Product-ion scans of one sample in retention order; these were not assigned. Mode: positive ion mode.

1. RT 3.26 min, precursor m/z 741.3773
strong (>30%): 230.112 231.096 302.134 325.187 440.252 441.252 484.279 511.283 626.314 627.315 741.373
medium (5-30%): 120.083 138.060 183.146 196.076 211.145 232.098 244.126 268.136 326.182 381.265 397.222 399.190 512.284 529.260 555.267 581.281 609.291

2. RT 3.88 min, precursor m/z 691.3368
strong (>30%): 215.139 216.140 519.260
medium (5-30%): 85.026 104.051 214.123 230.155 255.141 258.183 326.209 329.179 385.176 399.217 400.255 428.258 432.212 455.184 463.243 486.271 515.294 541.284 555.365 587.440 627.781 642.298 672.340 689.358 691.346

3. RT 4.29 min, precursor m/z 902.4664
strong (>30%): 226.117 357.214
medium (5-30%): 171.140 193.098 212.129 255.091 256.082 292.136 358.213 426.321 429.285 463.273 472.349 480.283 481.280 516.290 538.232 540.230 546.718 629.326 643.745 646.769 724.855 730.324 735.593 836.177 862.390 889.398

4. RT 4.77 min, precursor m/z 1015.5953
strong (>30%): 462.265 480.276 498.287 499.291 516.301
medium (5-30%): 130.047 192.069 231.097 245.107 337.248 338.256 423.391 462.351 463.271 464.280 472.219 481.243 481.276 481.339 482.296 498.231 500.290 501.324 517.304 522.291 595.344 608.272 638.289

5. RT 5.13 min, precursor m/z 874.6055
strong (>30%): 337.255 412.282 430.297 431.298 448.306 466.319
medium (5-30%): 72.107 120.080 229.147 250.250 353.251 355.264 369.212 370.244 373.276 413.294 413.344 414.299 429.293 432.305 446.318 448.393 449.306 463.249 467.190 467.318 468.328 469.187

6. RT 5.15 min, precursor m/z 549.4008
strong (>30%): 549.400
medium (5-30%): 95.084 102.060 113.961 120.081 121.104 130.099 135.077 140.067 189.162 215.175 225.091 328.184 348.237 427.188 427.319 445.203 445.251 447.254 455.324 463.207 464.213 496.423 532.389 533.662
weak (<5%): 133.100 275.234 419.327

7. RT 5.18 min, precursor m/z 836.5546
strong (>30%): 431.276
medium (5-30%): 353.246 355.260 373.274 389.267 390.266 424.307 425.309 426.309 429.261 430.265 432.281 632.406 632.915
weak (<5%): 273.219 354.249 367.062 371.255 374.276 391.277 409.279 427.316 431.405 448.276 449.294 449.367 633.414 633.903

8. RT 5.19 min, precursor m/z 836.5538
strong (>30%): 429.261 431.275
medium (5-30%): 355.262 373.273 374.275 389.270 424.305 425.308 430.263 432.281 632.409 632.911
weak (<5%): 335.235 353.248 371.262 390.273 391.283 407.279 426.318 427.322 429.323 447.268 449.284 630.411 631.397 633.413 633.905 819.500

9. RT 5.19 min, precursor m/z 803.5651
strong (>30%): 341.247 342.253 359.258
medium (5-30%): 123.927 323.231 324.240 341.304 343.258 355.262 356.250 356.279 360.261 361.284 373.268 374.278 377.267 395.233
weak (<5%): 86.099 120.080 223.164 237.256 288.698 319.227 337.247 359.170 393.255 396.723 413.290

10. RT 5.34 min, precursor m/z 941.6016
strong (>30%): 399.324 417.334 479.283 497.292
medium (5-30%): 86.098 121.100 205.112 290.084 307.089 329.376 343.191 363.297 381.313 391.295 400.326 402.162 412.315 418.341 462.270 480.290 498.294 499.289 515.303 531.070 533.309 534.319 537.390 818.600

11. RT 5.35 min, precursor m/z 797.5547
strong (>30%): 353.244 371.258
medium (5-30%): 109.101 136.075 214.836 232.116 245.152 271.169 311.201 335.229 335.283 339.262 341.904 351.192 354.248 355.262 356.264 361.122 369.213 372.257 373.268 376.185 389.267 390.270 391.289 404.197 404.237 428.223

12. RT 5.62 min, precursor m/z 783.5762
strong (>30%): 355.261 357.274 358.277 373.271 374.274
medium (5-30%): 85.027 104.055 120.076 142.023 184.076 213.121 215.183 233.186 243.212 245.191 257.225 275.194 321.252 327.748 335.221 356.262 359.280 370.266 375.218 379.291 465.249 636.321 780.543

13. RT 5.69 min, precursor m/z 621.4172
strong (>30%): 621.416
medium (5-30%): 99.119 107.084 121.056 130.998 136.071 140.068 152.027 161.128 175.128 189.159 212.097 228.979 234.140 246.244 276.277 323.690 331.968 355.249 396.703 407.292 409.148 444.202 500.323 504.216 587.488 603.359 619.352

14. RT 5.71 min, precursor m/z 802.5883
strong (>30%): 355.262 356.264 357.278 373.273
medium (5-30%): 161.130 187.144 213.161 231.172 245.154 247.177 319.242 337.249 338.255 358.282 374.277 375.283 391.291 392.318 415.281 424.377 431.270 479.243
weak (<5%): 107.082 275.207 344.260 354.189 355.151 373.142

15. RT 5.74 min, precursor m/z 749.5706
strong (>30%): 357.278
medium (5-30%): 149.133 163.150 175.144 177.070 193.161 195.139 201.160 203.176 207.173 213.083 215.142 215.180 221.153 243.212 247.173 248.172 258.226 275.205 321.254 353.236 357.223 357.338 358.282 359.284 423.355 440.177 676.299

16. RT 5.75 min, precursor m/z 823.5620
strong (>30%): 431.278 432.278
medium (5-30%): 120.078 136.086 159.073 170.023 203.076 215.096 301.158 317.274 344.769 349.235 353.191 356.255 357.291 358.285 374.283 405.105 413.207 430.258 431.198 433.177 433.282 449.257 449.341 455.268 647.351 820.444

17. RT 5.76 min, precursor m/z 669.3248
strong (>30%): 493.292 494.295 669.323
medium (5-30%): 81.077 102.110 167.073 177.146 203.187 203.232 214.120 229.140 229.197 231.143 247.131 268.156 278.983 279.162 306.187 321.259 356.258 365.920 433.273 441.337 445.280 476.801 495.306 501.756 592.210

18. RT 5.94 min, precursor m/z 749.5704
strong (>30%): 357.277 358.282
medium (5-30%): 96.089 97.056 132.006 149.134 156.083 161.153 189.165 195.138 201.126 228.968 229.192 243.206 249.196 287.208 301.009 321.253 337.226 340.274 359.281 375.289 415.276 416.320 437.699 503.258 529.125 619.239

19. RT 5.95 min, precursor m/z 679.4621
strong (>30%): 679.461
medium (5-30%): 99.990 118.001 141.014 142.937 163.153 213.161 250.156 286.147 287.211 289.185 291.152 318.188 323.186 337.233 342.308 347.091 358.275 359.296 367.176 415.283 431.240 501.287 507.691 601.325 603.315 605.035 654.290

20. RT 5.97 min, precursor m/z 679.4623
strong (>30%): 679.458
medium (5-30%): 111.066 198.088 243.203 291.179 314.141 315.125 325.244 337.235 338.242 354.197 369.201 391.872 410.247 445.205 463.200 463.658 472.107 479.109 485.259 495.307 517.191 523.316 537.273 596.227 622.017 627.353 631.318

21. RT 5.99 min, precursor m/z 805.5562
strong (>30%): 413.262 415.280
medium (5-30%): 124.943 229.932 244.128 289.215 306.150 314.670 337.256 355.260 357.283 358.303 373.231 373.261 379.823 387.250 410.295 413.316 414.262 415.344 416.283 418.298 490.246 513.320 596.878 684.892 707.159 795.606

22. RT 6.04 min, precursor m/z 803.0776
strong (>30%): 413.264 414.269
medium (5-30%): 192.182 208.980 217.080 247.111 316.142 344.246 356.352 373.275 391.278 393.288 405.329 413.365 429.434 431.279 433.186 445.200 449.759 456.308 522.204 556.832 559.302 560.261 573.056 635.295 691.384 785.411

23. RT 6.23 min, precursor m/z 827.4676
strong (>30%): 437.190 438.198
medium (5-30%): 104.104 296.190 345.135 352.243 371.033 415.203 417.197 434.118 439.248 453.169 468.309 469.317 485.311 490.291 500.354 503.842 533.042 545.199 608.080 625.333 661.237 664.435 693.042 696.390 718.026 767.949

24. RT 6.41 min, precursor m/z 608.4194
strong (>30%): 357.279
medium (5-30%): 110.100 135.116 201.174 215.965 219.173 356.115 358.281 361.348 387.332 395.255 399.320 399.360 402.808 407.260 410.766 412.271 412.815 413.259 415.316 421.214 431.249 432.309 468.260 492.272 594.316 599.909 608.415

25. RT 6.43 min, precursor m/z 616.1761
strong (>30%): 616.177
medium (5-30%): 119.085 197.113 203.139 221.117 239.057 344.061 347.091 355.156 357.279 358.317 391.298 394.233 409.304 411.188 428.191 445.054 450.255 489.296 509.556 533.006 550.275 557.168 557.996 558.166 598.177 601.257 614.194

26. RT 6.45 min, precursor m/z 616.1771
strong (>30%): 557.163 616.176
medium (5-30%): 449.245 555.161 558.171 614.180
weak (<5%): 118.083 236.113 249.223 251.163 261.088 269.072 271.137 315.284 365.221 373.284 413.224 415.267 429.216 431.233 435.245 441.321 444.207 498.387 548.905 553.236 559.169 614.429

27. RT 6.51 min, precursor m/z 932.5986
strong (>30%): 542.322 543.321
medium (5-30%): 104.106 136.077 184.072 230.155 253.275 360.197 361.118 483.253 484.244 504.308 520.341 536.877 542.529 544.336 562.329 667.283
weak (<5%): 86.092 161.093 240.979 270.048 314.216 356.198 533.185 542.233 567.326 799.069

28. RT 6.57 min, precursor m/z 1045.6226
strong (>30%): 520.340 521.342 542.320
medium (5-30%): 104.107 184.070 193.117 201.135 245.259 385.277 483.237 499.323 517.316 520.459 522.345 523.351 524.266 526.294 543.322 544.343 545.333 547.240 566.323 567.327 568.335 570.259 570.342 885.939
weak (<5%): 185.072

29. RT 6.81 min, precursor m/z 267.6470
strong (>30%): 104.106 105.106 112.991 136.933 139.026 154.944 157.098 162.947 164.953 165.958 172.950 184.074 192.956 210.975 228.975 244.022 258.039
medium (5-30%): 62.959 98.980 104.045 114.912 155.104 181.965 184.100 207.122 217.992 240.026 245.101

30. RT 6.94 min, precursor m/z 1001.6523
strong (>30%): 522.354 523.358
medium (5-30%): 104.106 518.318 524.277 524.356 544.328
weak (<5%): 119.954 183.849 286.328 339.350 422.920 438.289 439.305 462.259 480.307 481.306 483.386 501.101 504.348 505.343 519.317 520.831 521.502 523.130 525.271 533.234 561.301

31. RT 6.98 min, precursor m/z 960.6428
strong (>30%): 522.353
medium (5-30%): 104.106 184.072 307.019 482.368 505.348 521.184 522.455 523.357 524.359 544.339 544.395 545.338
weak (<5%): 147.039 222.152 258.115 317.164 367.156 371.163 407.151 482.250 485.251 521.085 522.419 523.166 540.687 545.409 917.466

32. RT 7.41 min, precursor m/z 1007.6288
strong (>30%): 341.308 482.325 483.328 524.373 526.289
medium (5-30%): 184.076 184.171 308.177 310.306 310.365 342.312 375.026 421.263 456.516 464.316 474.750 482.421 483.394 484.329 485.338 504.307 505.303 523.368 524.486 525.372 526.373 527.293 706.382

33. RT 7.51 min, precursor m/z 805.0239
strong (>30%): 546.351
medium (5-30%): 86.094 104.105 105.108 113.143 244.137 413.907 523.880 524.357 525.371 544.346 546.417 547.357 547.448 548.363 562.159 805.034
weak (<5%): 123.079 142.913 289.195 543.358 544.406 545.664 585.332 627.475 671.541 756.245 764.439

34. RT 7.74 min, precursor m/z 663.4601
strong (>30%): 663.464
medium (5-30%): 158.965 193.155 301.088 310.113 310.232 321.238 333.234 334.228 335.181 335.305 336.120 340.823 366.254 366.301 375.253 381.109 381.315 401.125 449.252 473.312 483.460 506.102 528.795 537.392 546.355 661.313 661.454

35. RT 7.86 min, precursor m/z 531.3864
strong (>30%): 531.388
medium (5-30%): 86.096 109.101 125.001 143.019 146.171 149.062 151.112 159.121 164.929 176.996 181.095 185.073 194.127 195.006 205.121 223.075 233.090 260.103 293.171 294.179 315.143 351.252 364.181 387.317 427.266 431.278 478.157

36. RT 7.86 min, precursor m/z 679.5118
strong (>30%): 351.251
medium (5-30%): 349.232 352.255 353.259 677.464
weak (<5%): 115.960 168.075 184.074 279.229 291.234 315.189 348.237 349.202 350.076 350.262 350.295 352.304 354.254 367.199 387.275 422.268 468.375 488.158 524.190 565.332 582.273 596.015 677.945

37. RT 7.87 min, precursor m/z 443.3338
strong (>30%): 443.333
medium (5-30%): 113.002 116.072 123.044 136.072 137.078 143.063 155.008 155.086 165.054 173.062 179.142 181.082 182.075 240.782 272.097 273.174 296.218 301.141 311.179 312.305 317.200 321.239 329.204 367.226 372.337 396.379 399.242

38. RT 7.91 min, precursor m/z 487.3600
strong (>30%): 487.361
medium (5-30%): 57.921 82.944 132.104 137.127 140.069 158.955 161.130 163.145 165.022 169.086 179.038 221.102 229.155 242.283 297.280 298.267 313.022 333.212 351.245 363.294 367.193 368.192 379.184 396.371 401.172 470.951 484.253

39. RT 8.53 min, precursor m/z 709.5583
strong (>30%): 353.267 379.281
medium (5-30%): 354.269 380.286
weak (<5%): 305.242 349.210 349.266 350.217 351.251 355.274 381.285

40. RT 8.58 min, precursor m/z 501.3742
strong (>30%): 501.378
medium (5-30%): 86.096 122.099 142.946 146.984 164.925 175.109 184.063 197.085 253.227 271.156 274.127 275.191 288.280 305.291 311.154 330.268 339.224 342.194 343.203 384.178 409.185 418.221 418.282 445.347 457.287 459.251 468.215

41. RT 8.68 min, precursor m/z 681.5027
strong (>30%): 325.211 379.279
medium (5-30%): 140.957 165.155 176.172 177.118 204.149 232.850 255.129 288.968 292.701 307.058 323.220 326.216 327.100 354.268 364.283 365.156 375.238 380.285 380.315 399.249 485.408 499.417 590.224 593.265 665.415 678.466

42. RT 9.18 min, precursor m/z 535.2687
strong (>30%): 535.268
medium (5-30%): 258.211 282.286 369.220 369.839 435.248 447.217 448.219 463.276 507.272 507.359 508.268 533.378
weak (<5%): 157.061 175.010 283.286 307.099 333.280 379.133 386.218 404.005 447.253 473.425 476.293 487.332 491.210 497.366 517.253

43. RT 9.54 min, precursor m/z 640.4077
strong (>30%): 640.404
medium (5-30%): 87.046 133.082 145.086 162.906 200.124 203.129 229.139 251.102 261.181 266.103 284.803 307.197 309.284 343.228 350.205 359.209 366.768 387.249 436.734 466.367 474.238 481.460 604.399 623.330 637.550 638.439 638.474

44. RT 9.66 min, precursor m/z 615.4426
strong (>30%): 615.441
medium (5-30%): 131.084 133.086 162.906 163.104 184.883 218.914 221.004 249.150 273.064 301.140 314.201 333.182 341.301 361.148 371.167 372.152 415.112 431.194 454.217 460.223 469.359 491.232 514.201 529.683 541.358 605.455 613.331

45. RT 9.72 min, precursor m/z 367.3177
strong (>30%): 324.327
medium (5-30%): 80.948 119.080 133.070 139.070 161.835 183.184 184.162 185.078 193.213 294.107 305.113 308.990 321.270 324.273 325.327 351.206

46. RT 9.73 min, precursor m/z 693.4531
strong (>30%): 437.216 693.451
medium (5-30%): 172.093 181.084 200.923 204.128 211.087 213.010 214.973 283.115 320.202 349.278 351.128 353.247 358.170 429.334 437.271 452.278 483.375 503.467 505.354 505.405 583.573 603.520 607.119 607.379 639.469 691.463

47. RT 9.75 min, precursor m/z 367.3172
strong (>30%): 184.070 184.168 212.233 268.971 324.329 325.328
medium (5-30%): 113.067 121.091 183.187 225.223 236.143 249.003 305.158 307.266 308.236 314.218 329.326 363.376 364.362 365.110 365.163

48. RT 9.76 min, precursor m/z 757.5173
strong (>30%): 184.072
medium (5-30%): 154.081 175.134 185.077 186.093 186.120 211.091 215.148 221.090 230.888 233.179 244.168 255.154 256.814 273.196 288.066 292.214 331.240 339.284 367.313 416.770 496.338 583.395 586.602 619.401 663.436 755.484 757.510

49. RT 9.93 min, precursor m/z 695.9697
strong (>30%): 87.044 139.073 145.089 200.121 203.124 229.139 233.174 256.980 258.162 262.171 287.185 319.207 341.228 342.201 359.193 419.266 611.890 663.455 692.591 693.454 694.462
medium (5-30%): 166.947 175.160 203.161 409.285 413.259 573.351 615.100

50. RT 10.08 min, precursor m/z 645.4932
strong (>30%): 645.490
medium (5-30%): 117.091 157.121 200.853 202.106 209.238 215.145 229.110 235.124 307.157 310.814 321.167 326.899 342.977 368.327 384.181 398.288 402.736 469.360 522.870 544.874 564.381 587.546 602.573 638.766 642.429 643.447 643.543

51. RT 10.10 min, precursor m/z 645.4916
strong (>30%): 645.490
medium (5-30%): 89.057 90.979 101.082 157.123 177.067 184.103 200.864 215.110 254.995 259.104 261.146 295.011 303.858 309.200 322.929 345.808 371.845 380.191 387.235 403.179 472.289 478.204 481.217 487.389 543.159 629.306 643.256

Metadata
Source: Mus musculus
Mass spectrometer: maXis
Sample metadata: genotype: specific pathogen free; sex: female; health: healthy; method: extraction ethanol-water (9:1); C18 positive ESI; extract: ethanol-water (9:1)
Study: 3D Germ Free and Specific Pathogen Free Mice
